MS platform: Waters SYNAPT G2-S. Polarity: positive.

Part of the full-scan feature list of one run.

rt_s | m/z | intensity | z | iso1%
347 | 481.298 | 2.1e3 | - | -
352 | 250.178 | 4.0e3 | - | -
352 | 689.426 | 2.4e3 | - | -
352 | 157.134 | 2.4e3 | - | -
352 | 437.236 | 2.2e3 | - | -
352 | 353.266 | 2.2e3 | - | -
355 | 617.886 | 2.8e3 | - | -
355 | 277.105 | 2.8e3 | - | -
355 | 625.921 | 2.6e3 | - | -
355 | 1068.645 | 2.4e3 | - | -
355 | 369.351 | 2.1e3 | - | -
358 | 778.538 | 1.9e4 | - | -
358 | 599.380 | 2.9e3 | - | -
358 | 468.388 | 2.6e3 | - | -
358 | 219.138 | 2.4e3 | - | -
358 | 714.474 | 2.2e3 | - | -
358 | 604.410 | 2.1e3 | - | -
361 | 470.332 | 5.2e3 | - | -
361 | 333.147 | 2.4e3 | - | -
361 | 828.517 | 2.2e3 | - | -
364 | 467.300 | 2.9e3 | - | -
364 | 499.316 | 2.5e3 | - | -
367 | 123.117 | 2.4e3 | - | -
367 | 355.221 | 2.3e3 | - | -
367 | 169.117 | 2.3e3 | - | -
367 | 546.398 | 2.3e3 | - | -
367 | 496.420 | 2.2e3 | - | -
367 | 201.002 | 2.0e3 | - | -
370 | 339.289 | 9.6e3 | - | -
370 | 679.471 | 2.9e3 | - | -
370 | 210.160 | 2.5e3 | - | -
370 | 719.946 | 2.5e3 | - | -
373 | 158.097 | 2.7e3 | - | -
373 | 676.421 | 2.6e3 | - | -
376 | 804.553 | 2.0e4 | - | -
376 | 485.302 | 9.2e3 | 1 | 35
376 | 164.129 | 2.9e3 | - | -
376 | 489.360 | 2.3e3 | - | -
376 | 547.336 | 2.3e3 | - | -
381 | 118.123 | 3.1e3 | - | -
381 | 610.383 | 2.5e3 | - | -
381 | 155.047 | 2.4e3 | - | -
384 | 736.490 | 4.5e3 | - | -
387 | 778.537 | 2.1e4 | - | -
387 | 749.463 | 2.7e3 | - | -
390 | 980.592 | 2.6e3 | - | -
390 | 691.490 | 2.4e3 | - | -
390 | 172.170 | 2.3e3 | - | -
390 | 645.901 | 2.2e3 | - | -
390 | 651.467 | 2.2e3 | - | -
393 | 780.553 | 1.7e4 | 1 | 51
393 | 727.951 | 2.8e3 | - | -
393 | 632.395 | 2.7e3 | - | -
393 | 301.216 | 2.6e3 | - | -
393 | 241.204 | 2.5e3 | - | -
393 | 363.310 | 2.3e3 | - | -
393 | 585.356 | 2.2e3 | - | -
396 | 892.533 | 5.5e3 | - | -
396 | 464.836 | 4.2e3 | - | -
396 | 654.410 | 2.9e3 | - | -
396 | 328.176 | 2.8e3 | - | -
396 | 537.352 | 2.5e3 | - | -
396 | 427.390 | 2.2e3 | - | -
396 | 828.519 | 2.2e3 | - | -
399 | 503.309 | 3.5e3 | - | -
399 | 154.123 | 2.8e3 | - | -
399 | 595.873 | 2.3e3 | - | -
399 | 744.581 | 2.2e3 | - | -
399 | 95.086 | 2.0e3 | - | -
402 | 557.348 | 4.3e3 | - | -
402 | 705.938 | 2.9e3 | - | -
402 | 639.899 | 2.9e3 | - | -
402 | 513.324 | 2.8e3 | - | -
402 | 749.037 | 2.3e3 | - | -
405 | 551.345 | 2.4e3 | - | -
405 | 421.329 | 2.2e3 | - | -
409 | 262.113 | 4.1e3 | - | -
413 | 200.074 | 2.3e3 | - | -
416 | 579.862 | 2.7e3 | - | -
416 | 475.369 | 2.2e3 | - | -
419 | 754.535 | 1.1e4 | - | -
419 | 267.159 | 2.9e3 | - | -
419 | 756.535 | 2.8e3 | - | -
419 | 497.380 | 2.8e3 | - | -
422 | 852.550 | 1.5e4 | - | -
422 | 623.502 | 1.2e4 | 1 | 44
422 | 808.512 | 9.4e3 | 1 | 51
422 | 216.129 | 2.4e3 | - | -
425 | 621.438 | 3.6e3 | - | -
428 | 621.488 | 2.2e4 | - | -
428 | 784.487 | 7.0e3 | 1 | 56
428 | 194.119 | 3.3e3 | - | -
428 | 634.448 | 2.5e3 | - | -
428 | 460.277 | 2.1e3 | - | -
431 | 802.534 | 1.7e4 | - | -
434 | 313.274 | 2.2e4 | - | -
434 | 600.467 | 3.3e3 | - | -
434 | 331.215 | 2.5e3 | - | -
438 | 768.493 | 1.3e4 | 1 | 48
438 | 752.518 | 9.4e3 | 1 | 48
441 | 240.171 | 2.2e3 | - | -
441 | 1068.646 | 2.2e3 | - | -
444 | 339.289 | 8.8e3 | - | -
444 | 612.555 | 4.9e3 | - | -
444 | 95.086 | 2.1e3 | - | -
448 | 792.555 | 2.3e4 | 1 | 48
448 | 638.571 | 3.8e3 | - | -
448 | 814.572 | 2.5e3 | - | -
448 | 437.207 | 2.4e3 | - | -
451 | 632.395 | 2.8e3 | - | -
454 | 575.503 | 2.2e4 | - | -
454 | 857.593 | 3.5e3 | - | -
454 | 168.150 | 3.1e3 | - | -
454 | 125.987 | 2.7e3 | - | -
454 | 158.097 | 2.4e3 | - | -
457 | 828.550 | 1.7e4 | 1 | 48
457 | 784.504 | 4.0e3 | - | -
457 | 226.216 | 2.3e3 | - | -
457 | 691.488 | 2.1e3 | - | -
460 | 818.568 | 1.0e4 | - | -
460 | 344.228 | 3.0e3 | - | -
463 | 261.148 | 2.2e3 | - | -
467 | 676.420 | 2.5e3 | - | -
467 | 519.393 | 2.2e3 | - | -
467 | 316.264 | 2.1e3 | - | -
470 | 623.888 | 2.6e3 | - | -
470 | 628.954 | 2.2e3 | - | -
476 | 195.149 | 2.7e3 | - | -
476 | 540.446 | 2.4e3 | - | -
479 | 623.502 | 1.6e4 | - | -
479 | 625.518 | 1.2e4 | 1 | 39
479 | 872.539 | 3.6e3 | - | -
486 | 750.508 | 3.5e3 | - | -
486 | 289.253 | 2.7e3 | - | -
489 | 657.485 | 1.9e4 | - | -
489 | 768.552 | 1.8e4 | - | -
489 | 574.489 | 1.5e4 | - | -
489 | 175.148 | 5.5e3 | - | -
489 | 427.389 | 3.5e3 | - | -
489 | 123.117 | 3.0e3 | - | -
489 | 519.384 | 2.9e3 | - | -
489 | 550.628 | 2.6e3 | - | -
489 | 403.360 | 2.4e3 | - | -
489 | 394.331 | 2.3e3 | - | -
492 | 161.133 | 8.2e3 | - | -
492 | 495.440 | 7.1e3 | - | -
492 | 135.117 | 6.2e3 | - | -
492 | 149.132 | 5.2e3 | - | -
492 | 503.327 | 4.6e3 | - | -
492 | 455.338 | 4.1e3 | - | -
492 | 254.248 | 3.9e3 | - | -
492 | 312.168 | 3.8e3 | - | -
492 | 95.086 | 3.6e3 | - | -
492 | 425.325 | 3.6e3 | - | -
492 | 409.381 | 3.4e3 | - | -
492 | 563.412 | 3.4e3 | - | -
492 | 296.294 | 3.4e3 | - | -
492 | 226.216 | 3.3e3 | - | -
492 | 133.101 | 3.2e3 | - | -
492 | 121.101 | 3.1e3 | - | -
492 | 371.055 | 2.9e3 | - | -
492 | 280.263 | 2.8e3 | - | -
492 | 569.380 | 2.7e3 | - | -
492 | 548.393 | 2.4e3 | - | -
496 | 313.273 | 1.7e4 | - | -
496 | 627.533 | 1.4e4 | - | -
496 | 794.567 | 8.1e3 | 1 | 47
496 | 980.593 | 2.3e3 | - | -
496 | 471.331 | 2.3e3 | - | -
499 | 683.500 | 5.8e3 | - | -
499 | 331.215 | 2.7e3 | - | -
499 | 505.890 | 2.6e3 | - | -
499 | 832.514 | 2.5e3 | - | -
499 | 513.324 | 2.4e3 | - | -
502 | 778.044 | 2.7e3 | - | -
502 | 648.438 | 2.3e3 | - | -
505 | 678.474 | 2.7e3 | - | -
505 | 267.172 | 2.2e3 | - | -
508 | 782.509 | 9.7e3 | - | -
508 | 494.565 | 7.3e3 | - | -
508 | 252.145 | 2.9e3 | - | -
508 | 224.128 | 2.7e3 | - | -
508 | 600.468 | 2.5e3 | - | -
511 | 623.503 | 1.8e4 | 1 | 43
511 | 339.289 | 1.2e4 | - | -
518 | 912.512 | 1.6e4 | - | -
518 | 86.097 | 1.6e4 | - | -
518 | 599.502 | 7.9e3 | - | -
518 | 740.521 | 5.4e3 | - | -
521 | 780.553 | 1.0e4 | - | -
521 | 805.557 | 4.4e3 | - | -
525 | 770.564 | 1.6e4 | 1 | 50
528 | 495.569 | 2.9e3 | - | -
528 | 344.228 | 2.7e3 | - | -
531 | 811.466 | 9.5e3 | 1 | 44
531 | 795.493 | 5.6e3 | - | -
531 | 922.553 | 5.3e3 | - | -
531 | 338.231 | 2.7e3 | - | -
531 | 114.111 | 2.6e3 | - | -
531 | 224.128 | 2.5e3 | - | -
